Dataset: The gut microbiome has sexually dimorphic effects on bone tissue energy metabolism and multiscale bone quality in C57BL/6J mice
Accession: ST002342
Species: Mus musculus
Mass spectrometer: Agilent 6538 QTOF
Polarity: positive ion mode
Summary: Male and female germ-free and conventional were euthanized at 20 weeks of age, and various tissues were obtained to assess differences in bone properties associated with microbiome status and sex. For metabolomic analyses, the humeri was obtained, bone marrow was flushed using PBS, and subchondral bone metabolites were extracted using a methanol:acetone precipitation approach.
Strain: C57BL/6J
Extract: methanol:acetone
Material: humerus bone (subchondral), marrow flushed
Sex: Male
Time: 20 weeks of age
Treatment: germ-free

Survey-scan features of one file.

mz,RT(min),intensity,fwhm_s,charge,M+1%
472.754,5.59,2.7e4,8,2,36
438.289,5.59,2.1e4,10,1,28
480.239,5.59,1.2e4,8,2,46
921.512,5.59,1.1e4,8,1,55
460.270,5.59,9.5e3,14,1,49
469.772,5.59,8.1e3,8,2,44
502.284,5.61,1.8e4,11,1,34
526.282,5.61,1.7e4,16,1,34
130.048,5.61,7.7e3,35,-,-
480.300,5.68,9.9e3,12,1,34
482.314,5.71,3.3e4,11,1,29
909.534,5.73,1.6e4,15,1,52
504.297,5.73,1.1e4,14,1,35
627.526,5.75,1.1e4,16,1,49
471.122,5.80,1.1e4,14,1,26
494.264,5.82,6.8e4,8,2,53
502.253,5.82,1.3e4,8,2,33
449.146,5.82,1.1e4,15,-,-
495.262,5.82,1.1e4,7,-,-
491.786,5.82,9.5e3,8,2,47
965.539,5.82,7.1e3,7,-,-
505.805,5.82,6.9e3,5,-,-
100.953,5.84,2.2e4,16,-,-
395.097,5.86,2.0e4,15,1,18
553.079,5.89,1.8e4,15,1,25
611.039,5.89,8.2e3,15,-,-
507.081,5.89,7.6e3,15,-,-
473.140,5.91,2.6e5,16,1,19
451.160,5.91,2.5e5,16,-,-
495.123,5.91,8.5e4,16,1,21
452.158,5.91,5.2e4,15,1,21
923.294,5.91,1.8e4,12,1,42
489.113,5.91,1.6e4,15,-,-
901.308,5.91,1.2e4,12,1,43
511.098,5.91,1.2e4,16,1,28
580.097,5.91,9.0e3,15,-,-
967.258,5.91,8.2e3,11,1,49
945.276,5.93,1.2e4,12,1,44
496.215,5.96,2.2e4,14,1,23
834.589,5.98,1.0e5,7,1,51
856.574,5.98,2.7e4,8,1,44
548.101,5.98,1.1e4,16,-,-
854.558,5.98,8.5e3,10,1,64
810.591,6.00,1.4e5,8,1,46
832.571,6.00,5.6e4,8,1,50
830.555,6.00,4.4e4,8,-,-
818.591,6.00,1.7e4,5,1,55
838.623,6.00,8.0e3,5,-,-
806.556,6.02,2.4e5,8,1,52
828.542,6.02,4.9e4,7,1,53
792.582,6.02,2.8e4,8,1,54
795.601,6.02,2.8e4,7,-,-
782.559,6.05,2.7e5,10,1,48
516.277,6.05,6.9e4,8,2,51
804.542,6.05,6.3e4,8,1,47
796.611,6.05,2.5e4,10,1,47
524.265,6.05,1.1e4,5,-,-
816.573,6.05,1.1e4,10,-,-
513.799,6.05,1.0e4,7,-,-
111.943,6.05,6.7e3,22,-,-
768.583,6.07,6.9e4,11,1,50
790.566,6.07,1.6e4,10,1,47
786.592,6.09,1.7e5,8,1,47
784.574,6.09,1.2e5,8,1,44
506.353,6.09,8.1e3,15,-,-
772.609,6.11,2.4e4,8,1,46
771.594,6.11,1.8e4,8,-,-
504.336,6.11,8.7e3,12,-,-
337.161,6.11,7.4e3,7,-,-
760.572,6.14,3.5e5,7,1,44
758.560,6.14,2.8e5,7,1,45
780.546,6.14,6.8e4,7,1,54
478.320,6.14,3.0e4,14,1,29
840.513,6.14,9.5e3,7,1,54
407.744,6.14,8.8e3,5,-,-
838.502,6.14,7.4e3,5,-,-
339.176,6.14,6.8e3,5,-,-
746.596,6.16,9.1e4,7,1,41
744.582,6.16,7.8e4,7,1,43
732.542,6.16,6.4e4,8,1,45
756.540,6.16,4.9e4,8,1,44
766.560,6.16,2.0e4,7,1,45
754.523,6.16,2.0e4,8,1,51
730.529,6.16,9.4e3,7,-,-
734.557,6.18,1.5e5,7,1,45
718.565,6.18,1.6e4,8,1,44
720.580,6.21,4.8e4,7,-,-
706.534,6.21,2.3e4,7,1,48
742.562,6.21,1.3e4,8,-,-
728.509,6.21,7.4e3,5,-,-
538.293,6.27,5.4e4,7,2,52
535.811,6.27,1.0e4,7,2,40
546.279,6.27,9.7e3,7,2,52
135.923,6.32,1.0e4,60,-,-
133.928,6.39,1.5e4,94,-,-
107.965,6.41,9.6e3,64,-,-
124.963,6.43,2.7e4,124,-,-
560.300,6.50,4.2e4,8,2,54
557.825,6.50,9.4e3,8,2,59
137.962,6.50,7.6e3,178,-,-
111.940,6.52,9.8e3,20,-,-
813.673,6.57,7.7e4,7,1,49
815.688,6.57,3.8e4,8,1,45
835.654,6.57,2.6e4,7,1,55
435.302,6.57,1.4e4,7,2,53
436.304,6.57,9.3e3,7,-,-
398.332,6.57,7.9e3,7,-,-
811.661,6.59,4.3e4,8,1,55
787.655,6.59,3.3e4,8,1,53
809.641,6.59,1.3e4,7,1,51
705.582,6.64,1.7e4,5,1,40
759.623,6.64,1.1e4,8,1,51
731.601,6.66,2.0e4,7,1,42
579.838,6.68,8.9e3,8,-,-
703.569,6.70,1.7e5,7,1,42
725.546,6.70,5.4e4,7,1,45
582.319,6.70,3.0e4,5,2,63
343.281,6.70,1.8e4,7,2,67
184.070,6.70,1.7e4,14,-,-
380.246,6.70,1.2e4,7,2,41
370.241,6.70,8.3e3,7,-,-
264.262,6.70,8.0e3,10,-,-
379.249,6.73,7.0e3,8,-,-
276.094,6.80,6.7e3,5,-,-
568.330,6.84,2.2e4,10,1,32
126.961,6.84,1.5e4,113,-,-
111.940,6.84,1.0e4,10,-,-
590.311,6.84,9.2e3,10,1,43
100.953,6.91,5.4e4,120,-,-
604.326,6.91,2.2e4,8,2,64
601.850,6.91,7.0e3,8,2,62
111.943,6.93,9.5e3,89,-,-
524.361,6.95,1.5e5,7,1,31
546.344,6.95,5.3e4,5,1,32
131.927,6.95,2.0e4,109,-,-
544.330,6.95,1.3e4,14,1,36
522.348,6.98,3.0e4,8,1,33
102.951,6.98,8.8e3,124,-,-
496.331,7.02,2.3e5,7,1,25
104.104,7.02,7.7e4,12,1,7
518.318,7.02,6.9e4,7,1,25
312.021,7.02,1.2e4,12,-,-
267.642,7.05,1.5e4,5,-,-
508.374,7.09,2.3e4,8,-,-
510.383,7.09,1.2e4,7,1,33
111.940,7.09,1.0e4,27,-,-
508.366,7.11,2.6e4,8,-,-
626.342,7.11,1.5e4,8,2,55
118.907,7.11,7.3e3,108,-,-
530.351,7.11,6.7e3,7,-,-
482.353,7.16,5.1e4,7,-,-
504.336,7.16,1.5e4,7,-,-
260.656,7.18,8.9e3,8,-,-
115.960,7.25,6.7e3,84,-,-
648.352,7.29,8.7e3,7,2,59
114.955,7.29,8.6e3,139,-,-
204.884,7.54,6.7e3,91,-,-
114.914,7.61,7.9e3,74,-,-
101.948,7.64,7.1e4,767,-,-
188.914,7.64,2.2e4,83,-,-
214.915,7.66,1.6e4,71,-,-
230.884,7.66,1.3e4,116,-,-
110.067,7.79,1.2e4,61,-,-
238.997,7.95,1.5e4,25,-,-
120.933,8.00,1.2e4,22,-,-
245.013,8.00,8.2e3,27,-,-
113.961,8.09,1.3e4,211,-,-
112.954,8.09,8.4e3,208,-,-
107.947,8.23,6.9e3,204,-,-
122.961,8.25,8.0e4,266,-,-
115.975,8.38,6.8e3,183,-,-
109.940,8.41,7.8e4,267,-,-
118.919,8.45,1.8e4,489,-,-
136.927,8.52,1.8e4,851,-,-
100.956,10.02,1.3e4,15,-,-
100.956,11.43,8.2e3,15,-,-
156.887,11.61,7.8e3,395,-,-
100.953,12.09,7.9e3,16,-,-
100.956,12.49,7.7e3,25,-,-
113.006,16.81,1.0e4,285,-,-
100.953,17.87,6.8e3,59,-,-
131.999,18.10,2.1e4,294,-,-
106.001,18.49,6.7e4,436,-,-
104.005,18.56,3.4e4,275,-,-
181.981,18.60,7.1e3,223,-,-
140.956,18.62,9.9e3,233,-,-
123.962,18.81,8.3e3,203,-,-
107.947,18.81,7.4e3,162,-,-
131.927,18.87,6.9e3,206,-,-
122.961,18.90,9.7e4,214,-,-
141.957,18.90,8.0e3,26,-,-
112.954,18.96,1.1e4,196,-,-
115.956,18.99,9.9e3,187,-,-
113.961,19.03,1.5e4,207,-,-
194.932,19.03,1.1e4,330,-,-
120.968,19.05,7.7e3,116,-,-
141.957,19.08,9.2e3,12,-,-
136.996,19.12,7.6e3,75,-,-
109.940,19.19,9.8e4,218,-,-
141.953,19.28,7.6e3,7,-,-
100.953,19.30,7.7e3,180,-,-
100.928,19.55,7.8e3,188,-,-
141.953,19.69,7.6e3,22,-,-
141.957,19.96,7.5e3,33,-,-
141.953,20.03,9.0e3,11,-,-
141.957,20.49,6.8e3,45,-,-
164.925,21.98,1.2e4,37,-,-
107.965,22.12,4.2e4,34,-,-
124.086,22.19,1.6e6,27,1,8
138.101,22.21,2.0e5,29,1,10
166.128,22.21,1.9e4,27,1,17
152.115,22.23,2.6e4,27,-,-
437.190,22.23,1.5e4,40,-,-
217.103,22.26,1.2e4,23,-,-
147.087,22.28,1.1e4,35,-,-
184.887,22.28,6.9e3,16,-,-
217.103,22.53,1.1e4,143,-,-
184.883,22.53,1.0e4,33,-,-
243.936,22.55,1.1e4,50,-,-
284.326,22.57,1.8e4,63,-,-
184.887,22.64,8.5e3,18,-,-
200.950,22.78,1.3e4,110,-,-
218.915,22.78,9.8e3,104,-,-
137.106,22.89,1.7e4,132,-,-
352.890,22.91,9.0e3,97,-,-
216.918,22.94,2.9e4,112,-,-
404.912,22.94,7.3e3,52,-,-
540.878,22.96,9.7e3,35,-,-
556.856,22.98,7.3e3,37,-,-
420.882,23.01,1.1e4,106,-,-
472.898,23.05,8.5e3,97,-,-
760.812,23.28,9.2e3,101,-,-
336.918,23.32,7.9e3,7,-,-
540.878,23.35,9.4e3,10,-,-
624.837,23.35,8.8e3,102,-,-
488.867,23.37,8.1e3,110,-,-
336.925,23.46,7.8e3,18,-,-
828.802,23.46,7.5e3,98,-,-
692.827,23.48,1.0e4,104,-,-
676.854,23.50,9.1e3,98,-,-
226.152,23.55,9.6e3,119,-,-
608.866,23.57,1.2e4,108,-,-
896.786,23.57,6.8e3,87,-,-
1110.775,23.57,6.7e3,50,-,-
744.839,23.60,7.1e3,14,-,-
974.801,23.62,1.0e4,61,1,21
540.878,23.62,9.0e3,25,-,-
1042.790,23.62,7.1e3,69,-,-
336.918,23.80,6.7e3,18,-,-
702.850,23.87,1.7e4,16,-,-
217.097,24.19,7.1e3,14,-,-
